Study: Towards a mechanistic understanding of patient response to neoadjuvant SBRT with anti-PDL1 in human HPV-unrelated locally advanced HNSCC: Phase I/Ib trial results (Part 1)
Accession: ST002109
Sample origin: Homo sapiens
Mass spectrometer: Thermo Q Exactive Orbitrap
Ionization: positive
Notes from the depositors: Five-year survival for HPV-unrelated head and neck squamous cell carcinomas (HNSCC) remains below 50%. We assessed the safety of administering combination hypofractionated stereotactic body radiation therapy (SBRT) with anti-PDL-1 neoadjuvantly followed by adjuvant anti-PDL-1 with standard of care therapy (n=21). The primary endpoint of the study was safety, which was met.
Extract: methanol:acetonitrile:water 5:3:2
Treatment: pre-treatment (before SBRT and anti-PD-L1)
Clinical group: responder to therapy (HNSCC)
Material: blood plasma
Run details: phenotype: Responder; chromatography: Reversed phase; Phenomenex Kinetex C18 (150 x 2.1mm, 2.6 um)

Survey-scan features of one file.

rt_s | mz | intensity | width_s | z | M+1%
26 | 191.956 | 3.0e4 | 6 | - | -
26 | 214.004 | 2.3e4 | 4 | - | -
27 | 762.179 | 3.0e4 | 19 | - | -
27 | 357.066 | 2.9e4 | 9 | - | -
27 | 359.028 | 2.8e4 | 6 | - | -
27 | 595.136 | 2.3e4 | 6 | - | -
27 | 204.123 | 2.3e4 | 4 | - | -
27 | 125.024 | 2.4e4 | 7 | - | -
28 | 120.066 | 2.3e4 | 4 | - | -
28 | 374.098 | 2.4e4 | 3 | - | -
28 | 168.055 | 2.4e4 | 4 | - | -
29 | 172.018 | 2.2e4 | 3 | - | -
30 | 232.980 | 3.0e4 | 8 | - | -
30 | 181.988 | 2.7e4 | 11 | - | -
30 | 119.082 | 2.6e4 | 4 | - | -
30 | 90.977 | 2.5e4 | 4 | - | -
30 | 216.123 | 3.0e4 | 8 | - | -
30 | 174.957 | 3.0e4 | 6 | - | -
30 | 176.030 | 2.9e4 | 8 | - | -
30 | 217.998 | 2.9e4 | 20 | - | -
30 | 75.101 | 2.9e4 | 11 | - | -
30 | 436.166 | 2.6e4 | 8 | - | -
30 | 106.050 | 2.5e4 | 2 | - | -
31 | 129.055 | 2.3e5 | 8 | - | -
31 | 220.954 | 2.9e4 | 6 | - | -
31 | 213.983 | 2.7e4 | 8 | - | -
31 | 205.107 | 2.3e4 | 5 | - | -
31 | 100.048 | 2.6e4 | 12 | - | -
31 | 227.022 | 2.6e4 | 5 | - | -
31 | 150.055 | 2.5e4 | 4 | - | -
32 | 107.086 | 2.6e4 | 6 | - | -
33 | 216.018 | 2.7e5 | 2 | - | -
33 | 174.991 | 2.0e5 | 3 | - | -
33 | 156.984 | 1.9e5 | 2 | - | -
33 | 276.954 | 1.5e5 | 1 | - | -
33 | 258.944 | 1.4e5 | 2 | - | -
33 | 144.992 | 8.4e4 | 3 | - | -
33 | 133.968 | 8.1e4 | 2 | - | -
33 | 302.003 | 2.9e5 | 2 | - | -
33 | 115.029 | 2.7e5 | 4 | - | -
33 | 283.993 | 2.3e5 | 3 | - | -
33 | 182.033 | 2.3e5 | 3 | - | -
33 | 159.017 | 1.9e5 | 3 | - | -
33 | 186.019 | 1.9e5 | 2 | - | -
33 | 211.039 | 1.5e5 | 2 | - | -
33 | 325.019 | 1.4e5 | 2 | - | -
33 | 193.002 | 1.4e5 | 2 | - | -
33 | 170.012 | 1.4e5 | 1 | - | -
33 | 247.948 | 1.1e5 | 2 | - | -
33 | 177.007 | 1.1e5 | 3 | - | -
33 | 155.013 | 9.3e4 | 2 | - | -
33 | 163.003 | 9.2e4 | 1 | - | -
33 | 270.964 | 8.9e4 | 2 | - | -
33 | 278.987 | 7.6e4 | 2 | - | -
33 | 103.521 | 7.6e4 | 2 | - | -
33 | 105.111 | 7.5e4 | 12 | - | -
33 | 143.004 | 1.3e5 | 2 | - | -
34 | 80.035 | 1.3e5 | 3 | - | -
34 | 85.029 | 9.8e4 | 1 | - | -
34 | 180.996 | 2.6e5 | 1 | - | -
34 | 195.061 | 2.2e5 | 2 | - | -
34 | 286.026 | 2.1e5 | 2 | - | -
34 | 99.045 | 1.9e5 | 2 | - | -
34 | 177.024 | 1.5e5 | 3 | - | -
34 | 222.022 | 1.5e5 | 1 | - | -
34 | 170.041 | 1.2e5 | 2 | - | -
34 | 172.045 | 1.1e5 | 2 | - | -
34 | 161.014 | 1.0e5 | 2 | - | -
34 | 159.014 | 9.1e4 | 2 | - | -
34 | 254.987 | 8.2e4 | 1 | - | -
34 | 136.001 | 8.1e4 | 2 | - | -
34 | 86.993 | 2.6e5 | 2 | - | -
34 | 267.013 | 2.5e5 | 1 | - | -
34 | 71.530 | 2.1e5 | 2 | - | -
34 | 291.976 | 2.1e5 | 1 | - | -
34 | 115.087 | 2.1e5 | 3 | - | -
34 | 68.983 | 2.0e5 | 2 | - | -
34 | 84.038 | 2.0e5 | 3 | - | -
34 | 101.053 | 2.0e5 | 2 | - | -
34 | 268.961 | 1.9e5 | 3 | - | -
34 | 165.051 | 1.9e5 | 2 | - | -
34 | 310.954 | 1.6e5 | 1 | - | -
34 | 149.016 | 1.4e5 | 2 | - | -
34 | 196.973 | 1.4e5 | 2 | - | -
34 | 80.949 | 1.3e5 | 1 | - | -
34 | 107.040 | 1.2e5 | 2 | - | -
34 | 177.051 | 1.2e5 | 2 | - | -
34 | 174.025 | 9.2e4 | 2 | - | -
34 | 140.011 | 9.2e4 | 2 | - | -
35 | 156.014 | 2.5e5 | 2 | - | -
35 | 198.940 | 2.3e5 | 1 | - | -
35 | 238.000 | 1.9e5 | 2 | - | -
35 | 231.065 | 1.7e5 | 2 | - | -
35 | 353.947 | 1.7e5 | 1 | - | -
35 | 177.996 | 1.5e5 | 2 | - | -
35 | 96.535 | 1.5e5 | 2 | - | -
35 | 328.898 | 1.1e5 | 2 | - | -
35 | 159.024 | 8.1e4 | 2 | - | -
35 | 109.042 | 2.9e5 | 2 | - | -
35 | 309.131 | 2.7e5 | 8 | - | -
35 | 532.861 | 2.6e5 | 1 | - | -
35 | 396.885 | 2.3e5 | 1 | - | -
35 | 155.079 | 1.8e5 | 5 | - | -
35 | 346.908 | 1.4e5 | 1 | - | -
35 | 326.931 | 1.2e5 | 2 | - | -
35 | 253.047 | 9.0e4 | 1 | - | -
35 | 67.511 | 2.9e5 | 2 | - | -
35 | 411.093 | 2.8e5 | 6 | - | -
35 | 101.528 | 2.8e5 | 2 | - | -
35 | 485.112 | 2.8e5 | 4 | - | -
35 | 168.010 | 2.8e5 | 2 | - | -
35 | 168.921 | 2.6e5 | 1 | - | -
35 | 180.044 | 2.6e5 | 2 | - | -
35 | 261.961 | 2.4e5 | 2 | - | -
35 | 301.141 | 2.4e5 | 6 | - | -
35 | 142.034 | 2.0e5 | 2 | - | -
35 | 213.018 | 2.0e5 | 2 | - | -
35 | 80.017 | 1.9e5 | 2 | - | -
35 | 224.927 | 1.9e5 | 2 | - | -
35 | 651.122 | 1.9e5 | 4 | - | -
35 | 157.029 | 1.8e5 | 2 | - | -
35 | 606.864 | 1.7e5 | 1 | - | -
35 | 292.915 | 1.7e5 | 2 | - | -
35 | 181.028 | 1.6e5 | 2 | - | -
35 | 400.935 | 1.5e5 | 2 | - | -
35 | 80.989 | 1.5e5 | 2 | - | -
35 | 612.881 | 1.4e5 | 2 | - | -
35 | 90.020 | 1.3e5 | 2 | - | -
35 | 317.115 | 1.2e5 | 4 | - | -
35 | 158.012 | 1.2e5 | 2 | - | -
35 | 135.053 | 1.1e5 | 3 | - | -
36 | 88.526 | 2.9e5 | 1 | - | -
36 | 864.768 | 2.5e5 | 1 | - | -
36 | 559.131 | 2.5e5 | 5 | - | -
36 | 842.776 | 2.4e5 | 1 | - | -
36 | 910.764 | 2.2e5 | 1 | - | -
36 | 476.907 | 2.1e5 | 2 | - | -
36 | 894.788 | 2.0e5 | 1 | - | -
36 | 674.851 | 1.8e5 | 1 | - | -
36 | 544.894 | 1.6e5 | 2 | - | -
36 | 900.808 | 2.5e5 | 1 | - | -
36 | 353.049 | 2.4e5 | 4 | - | -
36 | 932.754 | 1.9e5 | 1 | - | -
36 | 474.940 | 1.3e5 | 2 | - | -
36 | 108.537 | 1.1e5 | 2 | - | -
36 | 633.150 | 1.7e5 | 5 | - | -
36 | 313.036 | 1.6e5 | 2 | - | -
36 | 749.821 | 1.5e5 | 1 | - | -
36 | 778.837 | 1.5e5 | 1 | - | -
36 | 851.803 | 1.5e5 | 1 | - | -
36 | 406.952 | 1.0e5 | 3 | - | -
37 | 828.805 | 2.9e5 | 2 | - | -
37 | 862.798 | 2.9e5 | 1 | - | -
37 | 896.792 | 1.9e5 | 1 | - | -
37 | 820.817 | 1.7e5 | 1 | - | -
37 | 193.035 | 1.1e5 | 2 | - | -
37 | 86.909 | 8.8e4 | 2 | - | -
37 | 562.796 | 2.9e5 | 1 | - | -
37 | 684.842 | 2.8e5 | 1 | - | -
37 | 684.797 | 2.7e5 | 1 | - | -
37 | 658.836 | 2.6e5 | 1 | - | -
37 | 904.779 | 2.5e5 | 1 | - | -
37 | 784.778 | 2.4e5 | 1 | - | -
37 | 79.991 | 2.4e5 | 2 | - | -
37 | 974.812 | 2.1e5 | 1 | - | -
37 | 166.951 | 2.1e5 | 2 | - | -
37 | 852.766 | 2.0e5 | 1 | 1 | 67
37 | 743.800 | 2.0e5 | 2 | - | -
37 | 290.847 | 2.0e5 | 1 | - | -
37 | 216.015 | 1.9e5 | 2 | - | -
37 | 257.078 | 1.9e5 | 3 | - | -
37 | 642.862 | 1.9e5 | 1 | - | -
37 | 344.858 | 1.9e5 | 1 | - | -
37 | 752.784 | 1.8e5 | 2 | - | -
37 | 197.101 | 1.8e5 | 3 | - | -
37 | 302.925 | 1.6e5 | 2 | - | -
37 | 856.813 | 1.5e5 | 1 | - | -
37 | 343.025 | 1.5e5 | 2 | - | -
37 | 183.110 | 1.5e5 | 2 | - | -
37 | 422.926 | 1.3e5 | 2 | - | -
37 | 836.746 | 1.2e5 | 1 | - | -
37 | 634.150 | 1.1e5 | 5 | - | -
37 | 325.104 | 1.1e5 | 2 | - | -
37 | 940.775 | 1.1e5 | 2 | - | -
37 | 490.914 | 1.1e5 | 2 | - | -
37 | 195.099 | 1.0e5 | 2 | - | -
37 | 548.821 | 2.7e5 | 1 | - | -
37 | 792.767 | 2.7e5 | 1 | - | -
37 | 624.845 | 2.6e5 | 2 | - | -
37 | 860.754 | 2.1e5 | 1 | - | -
37 | 84.912 | 2.1e5 | 3 | - | -
37 | 170.092 | 1.4e5 | 3 | - | -
37 | 632.784 | 1.2e5 | 1 | - | -
37 | 768.760 | 1.1e5 | 1 | - | -
37 | 564.797 | 9.4e4 | 1 | - | -
37 | 189.135 | 9.2e4 | 2 | - | -
38 | 221.042 | 2.5e5 | 1 | - | -
38 | 116.993 | 2.5e5 | 1 | - | -
38 | 148.935 | 2.0e5 | 1 | - | -
38 | 165.988 | 1.8e5 | 2 | - | -
38 | 207.998 | 2.8e5 | 2 | - | -
38 | 220.067 | 2.6e5 | 2 | - | -
38 | 139.531 | 2.5e5 | 2 | - | -
38 | 308.954 | 2.0e5 | 1 | - | -
38 | 229.980 | 1.5e5 | 1 | - | -
38 | 280.092 | 1.1e5 | 1 | - | -
38 | 336.940 | 2.8e5 | 1 | - | -
38 | 298.101 | 2.4e5 | 2 | - | -
38 | 154.880 | 2.2e5 | 3 | - | -
38 | 272.794 | 2.1e5 | 2 | - | -
38 | 170.854 | 2.0e5 | 2 | - | -
38 | 256.821 | 2.0e5 | 2 | - | -
38 | 170.033 | 1.8e5 | 2 | - | -
38 | 156.877 | 1.8e5 | 2 | - | -
38 | 185.960 | 1.7e5 | 3 | - | -
38 | 324.928 | 1.6e5 | 1 | - | -
38 | 320.083 | 1.4e5 | 2 | - | -
38 | 200.859 | 1.4e5 | 2 | - | -
38 | 214.059 | 1.4e5 | 3 | - | -
38 | 130.526 | 1.1e5 | 2 | - | -
39 | 176.008 | 2.9e5 | 1 | - | -
39 | 179.048 | 2.3e5 | 2 | - | -
39 | 141.066 | 2.9e5 | 1 | - | -
39 | 157.097 | 2.4e5 | 1 | - | -
39 | 163.060 | 2.4e5 | 9 | - | -
39 | 441.109 | 2.2e5 | 2 | - | -
39 | 234.981 | 2.0e5 | 1 | - | -
39 | 283.027 | 1.8e5 | 1 | - | -
39 | 263.014 | 1.8e5 | 5 | - | -
39 | 145.097 | 1.7e5 | 2 | - | -
39 | 178.086 | 1.6e5 | 2 | - | -
39 | 127.087 | 1.5e5 | 1 | - | -
39 | 143.082 | 1.3e5 | 4 | - | -
39 | 142.049 | 9.6e4 | 7 | - | -
39 | 100.040 | 8.5e4 | 68 | - | -
39 | 121.040 | 2.8e5 | 1 | - | -
39 | 144.066 | 2.7e5 | 79 | - | -
39 | 69.071 | 2.6e5 | 1 | - | -
39 | 188.128 | 2.4e5 | 1 | - | -
39 | 113.035 | 2.4e5 | 2 | - | -
39 | 189.052 | 2.3e5 | 2 | - | -
39 | 142.086 | 2.1e5 | 3 | - | -
39 | 158.003 | 1.7e5 | 4 | - | -
39 | 209.092 | 1.7e5 | 2 | - | -
39 | 319.004 | 1.7e5 | 2 | - | -
39 | 181.009 | 1.5e5 | 2 | - | -
39 | 249.045 | 1.4e5 | 3 | - | -
39 | 171.063 | 1.4e5 | 6 | - | -
39 | 236.998 | 1.4e5 | 2 | - | -
39 | 80.050 | 1.4e5 | 3 | - | -
39 | 232.154 | 1.4e5 | 2 | - | -
39 | 298.052 | 1.3e5 | 4 | - | -
39 | 158.081 | 1.1e5 | 68 | - | -
39 | 69.034 | 8.1e4 | 3 | - | -
40 | 182.985 | 2.4e5 | 2 | - | -
40 | 227.079 | 2.2e5 | 2 | - | -
40 | 162.058 | 2.2e5 | 2 | - | -
40 | 277.104 | 2.1e5 | 2 | - | -
40 | 233.078 | 2.0e5 | 2 | - | -
40 | 434.217 | 2.0e5 | 2 | - | -
40 | 305.157 | 1.9e5 | 2 | - | -
40 | 188.035 | 1.7e5 | 2 | - | -
40 | 193.983 | 1.6e5 | 2 | - | -
40 | 158.012 | 1.5e5 | 2 | - | -
40 | 87.094 | 1.4e5 | 2 | - | -
40 | 154.123 | 1.1e5 | 2 | - | -
40 | 115.076 | 1.1e5 | 13 | - | -
40 | 306.049 | 9.3e4 | 3 | - | -
40 | 122.547 | 1.9e5 | 2 | - | -
40 | 257.074 | 1.8e5 | 4 | - | -
40 | 97.534 | 1.6e5 | 2 | - | -
40 | 284.207 | 1.1e5 | 3 | - | -
40 | 256.175 | 8.5e4 | 3 | - | -
40 | 279.056 | 6.7e4 | 2 | - | -
40 | 110.020 | 2.5e5 | 3 | - | -
40 | 380.970 | 1.5e5 | 2 | - | -
40 | 111.021 | 1.4e5 | 2 | - | -
40 | 200.907 | 1.4e5 | 2 | - | -
40 | 310.999 | 1.2e5 | 2 | - | -
40 | 216.881 | 9.7e4 | 2 | - | -
40 | 246.091 | 6.7e4 | 2 | - | -
40 | 344.228 | 5.6e4 | 1 | - | -
41 | 171.076 | 2.6e5 | 6 | - | -
41 | 338.985 | 2.2e5 | 2 | - | -
41 | 196.878 | 2.1e5 | 2 | - | -
41 | 222.889 | 2.1e5 | 2 | - | -
41 | 238.862 | 1.5e5 | 2 | - | -
41 | 124.938 | 1.4e5 | 3 | - | -
41 | 271.090 | 1.3e5 | 4 | - | -
41 | 359.022 | 1.2e5 | 2 | - | -
41 | 381.004 | 9.4e4 | 2 | - | -
41 | 274.839 | 8.2e4 | 2 | - | -
41 | 258.865 | 8.1e4 | 2 | - | -
41 | 300.862 | 6.8e4 | 1 | - | -
41 | 583.208 | 6.7e4 | 3 | - | -
41 | 174.896 | 2.1e5 | 2 | - | -
41 | 240.180 | 2.0e5 | 3 | - | -
41 | 84.058 | 1.5e5 | 6 | - | -
41 | 183.975 | 1.5e5 | 3 | - | -
41 | 227.064 | 1.5e5 | 5 | - | -
41 | 157.061 | 1.2e5 | 6 | - | -
41 | 199.069 | 1.2e5 | 3 | - | -
41 | 96.045 | 1.0e5 | 67 | - | -
41 | 284.889 | 9.2e4 | 2 | - | -
41 | 255.008 | 7.7e4 | 3 | - | -
41 | 160.920 | 7.4e4 | 2 | - | -
41 | 182.902 | 6.9e4 | 2 | - | -
41 | 382.865 | 6.8e4 | 2 | - | -
41 | 100.051 | 6.2e4 | 65 | - | -
41 | 75.101 | 6.1e4 | 3 | - | -
41 | 264.180 | 5.1e4 | 2 | - | -
41 | 659.835 | 5.0e4 | 3 | - | -
41 | 240.925 | 1.8e5 | 4 | - | -
41 | 97.077 | 1.6e5 | 9 | - | -
41 | 81.018 | 1.2e5 | 10 | - | -
41 | 508.188 | 9.8e4 | 5 | - | -
41 | 98.061 | 8.0e4 | 61 | - | -
41 | 144.138 | 5.4e4 | 21 | - | -
41 | 112.087 | 5.1e4 | 6 | - | -
42 | 258.110 | 1.0e5 | 5 | - | -
42 | 75.045 | 8.3e4 | 7 | - | -
42 | 127.075 | 7.5e4 | 4 | - | -
42 | 181.999 | 5.4e4 | 3 | - | -
42 | 203.102 | 4.9e4 | 3 | - | -
42 | 148.088 | 4.7e4 | 61 | - | -
42 | 84.056 | 1.9e5 | 68 | - | -
42 | 102.092 | 1.5e5 | 16 | - | -
42 | 127.087 | 7.2e4 | 52 | - | -
42 | 125.060 | 6.5e4 | 65 | - | -
42 | 122.060 | 6.0e4 | 62 | - | -
42 | 130.123 | 6.0e4 | 14 | - | -
42 | 156.984 | 1.7e5 | 7 | - | -
42 | 125.071 | 1.3e5 | 67 | - | -
42 | 177.958 | 5.0e4 | 2 | - | -
42 | 195.968 | 4.5e4 | 10 | - | -
42 | 89.072 | 4.2e4 | 18 | - | -
42 | 115.958 | 4.1e4 | 9 | - | -
43 | 218.984 | 2.3e5 | 5 | - | -
43 | 385.980 | 1.4e5 | 3 | - | -
43 | 187.071 | 1.4e5 | 4 | - | -
43 | 154.086 | 1.4e5 | 68 | - | -
43 | 181.071 | 1.4e5 | 10 | - | -
43 | 262.140 | 1.4e5 | 3 | - | -
43 | 160.060 | 1.1e5 | 4 | - | -
43 | 261.037 | 1.1e5 | 3 | - | -
43 | 288.004 | 9.2e4 | 3 | - | -
43 | 345.962 | 8.2e4 | 3 | - | -
43 | 407.963 | 7.9e4 | 2 | - | -
43 | 143.070 | 6.4e4 | 65 | - | -
43 | 116.011 | 6.3e4 | 2 | - | -
43 | 329.030 | 5.3e4 | 1 | - | -
43 | 185.056 | 5.3e4 | 2 | - | -
43 | 158.981 | 4.8e4 | 3 | - | -
43 | 142.123 | 4.6e4 | 24 | - | -
43 | 137.096 | 4.1e4 | 53 | - | -
43 | 138.066 | 4.0e4 | 50 | - | -
43 | 445.120 | 2.0e5 | 81 | - | -
43 | 359.957 | 1.6e5 | 5 | - | -
43 | 112.076 | 1.2e5 | 67 | - | -
43 | 361.954 | 9.9e4 | 5 | - | -
43 | 182.104 | 6.7e4 | 5 | - | -
43 | 158.154 | 6.7e4 | 11 | - | -
43 | 124.059 | 5.1e4 | 40 | - | -
43 | 594.158 | 5.0e4 | 7 | - | -
43 | 80.025 | 5.0e4 | 14 | - | -
43 | 171.138 | 4.7e4 | 60 | - | -
43 | 168.961 | 4.6e4 | 9 | - | -
43 | 286.103 | 4.6e4 | 3 | - | -
43 | 167.082 | 3.4e4 | 6 | - | -
43 | 374.098 | 3.3e4 | 9 | - | -
43 | 269.247 | 3.2e4 | 8 | - | -
44 | 116.995 | 5.5e4 | 4 | - | -
44 | 325.977 | 1.0e5 | 5 | - | -
44 | 100.989 | 7.9e4 | 4 | - | -
44 | 317.056 | 7.5e4 | 4 | - | -
44 | 87.081 | 5.2e4 | 55 | - | -
44 | 120.012 | 4.6e4 | 4 | - | -
44 | 150.038 | 4.3e4 | 5 | - | -
44 | 357.066 | 3.7e4 | 5 | - | -
44 | 112.062 | 3.6e4 | 9 | - | -
44 | 182.118 | 3.0e4 | 3 | - | -
44 | 103.051 | 1.1e5 | 66 | - | -
44 | 128.043 | 1.0e5 | 65 | - | -
44 | 443.986 | 7.7e4 | 12 | - | -
44 | 138.091 | 4.1e4 | 57 | - | -
44 | 200.201 | 3.3e4 | 5 | - | -
44 | 172.170 | 2.9e4 | 4 | - | -
45 | 315.080 | 1.3e5 | 4 | - | -
45 | 109.065 | 4.0e4 | 10 | - | -
45 | 182.092 | 2.5e4 | 3 | - | -
45 | 314.095 | 6.9e4 | 2 | - | -
46 | 235.133 | 3.5e4 | 5 | - | -
46 | 253.216 | 2.8e4 | 9 | - | -
46 | 613.164 | 2.6e4 | 3 | - | -
46 | 211.133 | 2.7e4 | 3 | - | -
47 | 129.046 | 2.0e5 | 63 | - | -
47 | 215.066 | 1.3e5 | 4 | - | -
47 | 713.066 | 1.0e5 | 5 | - | -
47 | 117.103 | 9.3e4 | 7 | - | -
47 | 159.084 | 9.2e4 | 57 | - | -
